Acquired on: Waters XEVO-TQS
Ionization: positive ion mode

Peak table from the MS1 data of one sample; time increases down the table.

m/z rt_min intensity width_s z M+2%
206.940 2.16 1.0e7 33 - -
207.452 2.16 8.9e6 18 - -
236.459 2.16 7.1e6 59 - -
206.684 2.16 6.6e6 33 - -
238.124 2.16 6.1e6 82 - -
325.015 2.16 3.6e6 43 - -
325.143 2.16 3.3e6 14 - -
145.080 2.19 1.3e8 80 - -
145.144 2.19 1.3e8 82 - -
144.696 2.19 1.3e8 80 - -
144.632 2.19 1.2e8 80 - -
476.117 2.19 3.4e7 6 - -
476.053 2.19 3.1e7 6 - -
476.565 2.19 2.6e7 6 - -
475.861 2.19 2.5e7 8 - -
235.627 2.19 1.8e7 77 - -
237.740 2.19 6.1e6 80 - -
237.484 2.19 6.0e6 63 - -
281.026 2.19 4.3e6 33 - -
194.389 2.19 4.1e6 12 - -
194.197 2.19 3.7e6 41 - -
235.243 2.19 3.4e6 31 - -
144.824 2.23 1.3e8 80 - -
144.888 2.23 1.3e8 84 - -
145.016 2.23 1.3e8 80 - -
144.760 2.23 1.3e8 84 - -
145.208 2.23 1.2e8 82 - -
233.834 2.23 2.3e7 69 - -
149.115 2.23 9.0e6 16 - -
148.474 2.23 5.6e6 16 - -
148.538 2.23 5.5e6 31 - -
149.371 2.23 5.4e6 24 - -
194.133 2.23 4.5e6 22 - -
194.261 2.23 4.2e6 31 - -
237.164 2.23 3.1e6 12 - -
144.952 2.26 1.3e8 82 - -
234.090 2.26 2.1e7 63 - -
235.947 2.26 2.1e7 73 - -
149.051 2.26 1.2e7 14 - -
148.859 2.26 1.1e7 10 - -
148.730 2.26 1.0e7 14 - -
148.923 2.26 9.2e6 14 - -
148.987 2.26 8.8e6 12 - -
149.243 2.26 8.4e6 12 - -
149.179 2.26 7.7e6 12 - -
148.794 2.26 7.1e6 27 - -
148.666 2.26 7.0e6 12 - -
148.602 2.26 6.5e6 22 - -
149.307 2.26 6.0e6 37 - -
172.040 2.26 5.7e6 16 - -
150.011 2.26 4.1e6 16 - -
193.812 2.26 3.9e6 12 - -
117.992 2.26 3.6e6 16 - -
222.308 2.26 3.5e6 16 - -
237.356 2.26 3.5e6 51 - -
520.293 2.29 2.9e7 6 - -
520.357 2.29 2.8e7 8 - -
520.101 2.29 2.7e7 6 - -
520.037 2.29 2.6e7 6 - -
519.973 2.29 2.4e7 10 - -
520.485 2.29 2.2e7 6 - -
233.706 2.29 2.1e7 63 - -
519.845 2.29 2.0e7 6 - -
233.514 2.29 1.9e7 59 - -
235.755 2.29 1.8e7 82 - -
233.642 2.29 1.7e7 90 - -
233.450 2.29 1.5e7 57 - -
233.386 2.29 1.0e7 41 - -
237.548 2.29 6.0e6 33 - -
172.168 2.29 5.2e6 20 - -
194.069 2.29 4.8e6 41 - -
233.322 2.29 4.7e6 77 - -
172.104 2.29 4.6e6 14 - -
172.296 2.29 4.5e6 20 - -
171.912 2.29 3.8e6 18 - -
171.848 2.29 3.7e6 12 - -
281.154 2.29 3.4e6 24 - -
108.898 2.29 3.3e6 22 - -
172.424 2.29 3.3e6 10 - -
233.898 2.33 2.4e7 65 - -
233.962 2.33 2.2e7 77 - -
233.770 2.33 2.1e7 73 - -
234.026 2.33 2.1e7 75 - -
236.011 2.33 2.0e7 71 - -
236.139 2.33 2.0e7 84 - -
235.819 2.33 2.0e7 75 - -
235.563 2.33 1.5e7 90 - -
235.435 2.33 1.2e7 63 - -
217.121 2.33 6.8e6 8 - -
238.060 2.33 6.7e6 80 - -
237.868 2.33 6.4e6 71 - -
217.057 2.33 5.9e6 37 - -
216.929 2.33 5.8e6 14 - -
216.801 2.33 5.8e6 10 - -
216.865 2.33 5.2e6 14 - -
194.005 2.33 4.4e6 18 - -
171.976 2.33 4.3e6 27 - -
221.796 2.33 4.0e6 18 - -
217.185 2.33 3.9e6 8 - -
216.737 2.33 3.9e6 18 - -
217.313 2.33 3.9e6 14 - -
217.377 2.33 3.8e6 20 - -
217.249 2.33 3.8e6 8 - -
217.441 2.33 3.7e6 10 - -
171.784 2.33 3.4e6 14 - -
238.957 2.33 2.4e6 27 - -
453.132 2.36 2.6e7 12 - -
453.388 2.36 2.5e7 10 - -
453.068 2.36 2.4e7 12 - -
453.260 2.36 2.4e7 12 - -
453.196 2.36 2.3e7 12 - -
453.452 2.36 2.3e7 12 - -
453.516 2.36 2.2e7 12 - -
453.324 2.36 2.1e7 12 - -
453.004 2.36 2.1e7 12 - -
453.645 2.36 1.9e7 12 - -
452.940 2.36 1.9e7 10 - -
236.267 2.36 1.9e7 53 - -
453.773 2.36 1.7e7 12 - -
452.876 2.36 1.7e7 6 - -
234.218 2.36 1.7e7 73 - -
236.203 2.36 1.6e7 75 - -
235.499 2.36 1.6e7 67 - -
238.188 2.36 6.5e6 80 - -
234.538 2.36 6.3e6 27 - -
280.962 2.36 4.9e6 29 - -
281.218 2.36 4.3e6 59 - -
172.232 2.36 3.5e6 18 - -
325.207 2.36 3.4e6 22 - -
117.928 2.36 3.4e6 47 - -
324.695 2.36 3.0e6 12 - -
193.748 2.36 2.8e6 20 - -
234.602 2.36 2.8e6 29 - -
564.404 2.40 2.7e7 6 - -
564.148 2.40 2.7e7 6 - -
564.340 2.40 2.7e7 8 - -
564.468 2.40 2.6e7 6 - -
563.892 2.40 2.6e7 8 - -
564.596 2.40 2.4e7 6 - -
144.312 2.40 1.8e7 14 - -
147.514 2.40 1.5e7 14 - -
234.346 2.40 1.2e7 41 - -
144.184 2.40 1.0e7 12 - -
235.371 2.40 9.4e6 57 - -
147.706 2.40 7.4e6 14 - -
144.120 2.40 6.7e6 10 - -
147.642 2.40 6.1e6 75 - -
160.962 2.40 4.5e6 55 - -
236.523 2.40 4.2e6 39 - -
617.222 2.40 3.6e6 14 - -
170.695 2.40 2.9e6 20 - -
236.331 2.43 1.3e7 67 - -
88.213 2.43 4.8e6 39 - -
88.149 2.43 4.1e6 35 - -
121.770 2.43 4.0e6 51 - -
295.561 2.43 3.5e6 104 - -
150.075 2.43 3.5e6 27 - -
161.218 2.43 3.4e6 57 - -
226.662 2.46 4.2e7 6 - -
226.790 2.46 2.0e7 12 - -
227.046 2.46 1.8e7 8 - -
226.854 2.46 1.7e7 12 - -
227.303 2.46 1.6e7 10 - -
227.110 2.46 1.6e7 8 - -
226.918 2.46 1.6e7 10 - -
226.982 2.46 1.5e7 12 - -
227.431 2.46 1.5e7 8 - -
227.495 2.46 1.5e7 10 - -
227.239 2.46 1.5e7 8 - -
144.248 2.46 1.5e7 12 - -
227.175 2.46 1.3e7 8 - -
145.657 2.46 1.3e7 43 - -
227.367 2.46 1.3e7 12 - -
180.301 2.46 9.7e6 12 - -
163.267 2.46 5.5e6 12 - -
181.261 2.46 5.0e6 8 - -
198.935 2.46 4.7e6 18 - -
161.026 2.46 4.5e6 61 - -
181.133 2.46 4.3e6 24 - -
283.011 2.46 4.2e6 20 - -
170.823 2.46 4.1e6 151 - -
88.277 2.46 3.7e6 10 - -
87.764 2.46 3.7e6 14 - -
236.587 2.46 3.6e6 37 - -
150.139 2.46 3.6e6 14 - -
118.120 2.46 3.5e6 18 - -
283.651 2.46 3.5e6 14 - -
123.371 2.46 3.5e6 27 - -
199.319 2.46 3.4e6 84 - -
324.759 2.46 3.4e6 33 - -
282.819 2.46 3.3e6 22 - -
199.191 2.46 3.2e6 8 - -
87.956 2.50 4.9e6 53 - -
616.325 2.50 4.5e6 33 - -
73.611 2.50 3.9e6 14 - -
616.646 2.50 3.7e6 35 - -
177.227 2.50 3.2e6 33 - -
170.759 2.50 3.2e6 29 - -
194.965 2.50 2.7e6 22 - -
236.075 2.53 2.0e7 75 - -
235.307 2.53 5.0e6 35 - -
237.100 2.53 4.3e6 57 - -
235.179 2.53 3.7e6 33 - -
616.453 2.53 3.7e6 84 - -
234.987 2.53 3.6e6 16 - -
233.578 2.57 1.6e7 84 - -
237.420 2.57 5.5e6 61 - -
236.972 2.57 3.8e6 24 - -
199.127 2.57 3.5e6 118 - -
237.164 2.57 3.0e6 14 - -
293.384 2.60 5.0e6 204 - -
616.069 2.60 4.8e6 71 - -
616.005 2.60 4.6e6 77 - -
616.582 2.60 3.7e6 37 - -
326.679 2.60 3.2e6 10 - -
177.099 2.60 2.9e6 18 - -
652.241 2.63 2.3e7 8 - -
651.921 2.63 1.8e7 8 - -
615.685 2.63 5.1e6 24 - -
616.133 2.63 4.5e6 98 - -
235.243 2.63 2.7e6 39 - -
326.936 2.63 2.7e6 14 - -
237.228 2.63 2.5e6 8 - -
239.341 2.63 2.4e6 31 - -
170.887 2.67 4.1e6 179 - -
617.030 2.67 2.8e6 24 - -
237.036 2.67 2.3e6 18 - -
616.390 2.70 4.1e6 88 - -
615.557 2.70 3.5e6 10 - -
239.085 2.70 3.2e6 18 - -
147.514 2.74 1.2e7 14 - -
144.184 2.74 6.3e6 12 - -
118.056 2.74 4.1e6 20 - -
114.085 2.74 4.0e6 12 - -
238.380 2.74 3.6e6 22 - -
149.947 2.74 3.0e6 16 - -
113.829 2.74 2.8e6 18 - -
150.267 2.74 2.2e6 18 - -
176.715 2.74 2.2e6 16 - -
145.465 2.77 3.3e7 14 - -
144.312 2.77 1.4e7 14 - -
292.808 2.77 6.5e6 122 - -
74.315 2.77 5.6e6 14 - -
88.341 2.77 4.2e6 14 - -
294.600 2.77 4.1e6 43 - -
122.346 2.77 4.0e6 16 - -
148.666 2.77 3.9e6 20 - -
144.056 2.77 3.8e6 8 - -
74.443 2.77 3.8e6 10 - -
144.120 2.77 3.8e6 12 - -
87.764 2.77 3.2e6 10 - -
311.248 2.77 2.1e6 20 - -
74.251 2.80 6.7e6 20 - -
236.523 2.80 4.7e6 18 - -
160.770 2.80 4.2e6 61 - -
194.005 2.80 4.0e6 67 - -
149.371 2.80 3.9e6 35 - -
148.282 2.80 3.7e6 29 - -
616.774 2.80 3.7e6 24 - -
150.203 2.80 3.6e6 18 - -
195.221 2.80 3.2e6 18 - -
224.165 2.80 2.9e6 18 - -
239.213 2.80 2.8e6 18 - -
87.700 2.80 2.8e6 35 - -
143.992 2.80 2.6e6 10 - -
129.135 2.80 2.4e6 8 - -
144.248 2.84 7.5e6 14 - -
615.813 2.84 4.0e6 39 - -
199.191 2.84 3.8e6 16 - -
283.331 2.84 3.1e6 27 - -
221.860 2.84 2.9e6 39 - -
327.256 2.84 2.7e6 16 - -
193.812 2.84 2.1e6 10 - -
293.448 2.87 6.6e6 27 - -
280.770 2.87 4.7e6 84 - -
160.706 2.87 3.9e6 20 - -
123.243 2.87 3.9e6 53 - -
113.957 2.87 3.7e6 14 - -
179.148 2.87 2.5e6 49 - -
326.807 2.87 2.4e6 24 - -
121.898 2.91 3.8e6 45 - -
237.548 2.91 3.5e6 27 - -
616.838 2.91 2.9e6 12 - -
758.449 2.91 2.9e6 14 - -
221.924 2.94 3.4e6 29 - -
199.063 2.94 3.1e6 31 - -
195.029 2.94 3.0e6 10 - -
198.999 2.94 2.8e6 24 - -
195.349 2.94 2.5e6 10 - -
221.091 2.94 2.5e6 12 - -
194.901 2.97 4.1e6 16 - -
311.184 2.97 2.7e6 14 - -
616.261 3.01 6.0e6 80 - -
616.710 3.01 4.2e6 63 - -
177.291 3.01 3.1e6 33 - -
615.621 3.01 2.9e6 14 - -
170.759 3.08 4.1e6 90 - -
224.165 3.08 4.0e6 22 - -
122.154 3.08 4.0e6 35 - -
224.037 3.08 4.0e6 35 - -
118.248 3.08 3.6e6 33 - -
224.229 3.08 3.4e6 33 - -
123.179 3.08 3.4e6 47 - -
113.957 3.08 3.3e6 31 - -
224.101 3.08 3.3e6 16 - -
226.726 3.08 3.2e6 29 - -
295.625 3.08 3.1e6 51 - -
221.988 3.08 2.8e6 31 - -
325.079 3.08 2.6e6 24 - -
118.184 3.08 2.5e6 24 - -
161.346 3.08 2.4e6 14 - -
182.414 3.11 1.8e7 10 - -
182.030 3.11 1.6e7 12 - -
181.646 3.11 6.0e6 12 - -
171.208 3.11 5.1e6 61 - -
144.184 3.11 4.8e6 10 - -
182.734 3.11 4.7e6 12 - -
147.578 3.11 4.4e6 12 - -
183.054 3.11 3.9e6 14 - -
170.695 3.11 3.8e6 43 - -
122.282 3.11 3.5e6 18 - -
88.341 3.11 3.2e6 14 - -
147.898 3.11 2.6e6 39 - -
182.094 3.14 1.8e7 12 - -
182.286 3.14 1.8e7 12 - -
182.350 3.14 1.8e7 14 - -
182.222 3.14 1.6e7 12 - -
182.158 3.14 1.6e7 12 - -
182.478 3.14 1.5e7 10 - -
181.966 3.14 1.4e7 12 - -
181.838 3.14 1.4e7 12 - -
182.542 3.14 1.3e7 10 - -
181.902 3.14 1.2e7 12 - -
181.774 3.14 1.1e7 12 - -
182.606 3.14 1.0e7 8 - -
181.710 3.14 8.7e6 12 - -
182.670 3.14 6.9e6 10 - -
181.582 3.14 5.5e6 16 - -
87.828 3.14 4.3e6 86 - -
183.311 3.14 3.6e6 16 - -
117.800 3.14 3.2e6 33 - -
194.389 3.14 3.2e6 20 - -
149.307 3.14 3.1e6 10 - -
117.736 3.14 2.9e6 14 - -
114.277 3.14 2.8e6 35 - -
177.227 3.14 2.7e6 69 - -
128.814 3.14 2.7e6 35 - -
114.085 3.14 2.7e6 73 - -
177.355 3.14 2.4e6 22 - -
783.992 3.18 8.2e6 10 - -
100.380 3.18 6.7e6 14 - -
178.508 3.18 5.6e6 18 - -
148.666 3.18 4.6e6 10 - -
118.312 3.18 4.4e6 14 - -
178.572 3.18 4.4e6 43 - -
88.149 3.18 4.3e6 16 - -
117.864 3.18 3.8e6 94 - -
217.185 3.18 3.7e6 41 - -
179.084 3.18 3.6e6 16 - -
121.962 3.18 3.6e6 39 - -
144.056 3.18 3.4e6 8 - -
181.453 3.18 3.4e6 10 - -
118.376 3.18 3.0e6 8 - -
176.907 3.18 3.0e6 51 - -
150.267 3.18 3.0e6 20 - -
177.547 3.18 2.9e6 18 - -
179.020 3.18 2.8e6 16 - -
758.705 3.18 2.6e6 12 - -
145.465 3.21 2.6e7 14 - -
145.529 3.21 1.3e7 14 - -
144.312 3.21 9.4e6 14 - -
147.514 3.21 8.3e6 14 - -
171.400 3.21 4.5e6 22 - -
87.892 3.21 4.1e6 126 - -
88.277 3.21 3.8e6 65 - -
74.443 3.21 3.5e6 16 - -
123.307 3.21 3.3e6 96 - -
278.401 3.21 3.3e6 14 - -
278.337 3.21 3.2e6 12 - -
195.093 3.21 3.2e6 16 - -
616.646 3.21 3.1e6 55 - -
150.139 3.21 3.1e6 24 - -
221.732 3.21 3.0e6 43 - -
222.372 3.21 2.8e6 16 - -
122.859 3.21 2.7e6 31 - -
222.436 3.21 2.7e6 18 - -
216.801 3.21 2.6e6 16 - -
281.090 3.21 2.3e6 18 - -
617.286 3.21 2.2e6 16 - -
280.578 3.25 8.6e6 41 - -
113.893 3.25 3.6e6 45 - -
194.901 3.25 2.7e6 29 - -
195.221 3.25 2.4e6 24 - -
121.706 3.25 2.1e6 18 - -
193.876 3.28 3.0e6 22 - -
616.582 3.31 3.2e6 33 - -
233.322 3.31 2.7e6 10 - -
199.448 3.31 2.6e6 20 - -
283.011 3.31 2.3e6 39 - -
615.749 3.35 4.5e6 73 - -
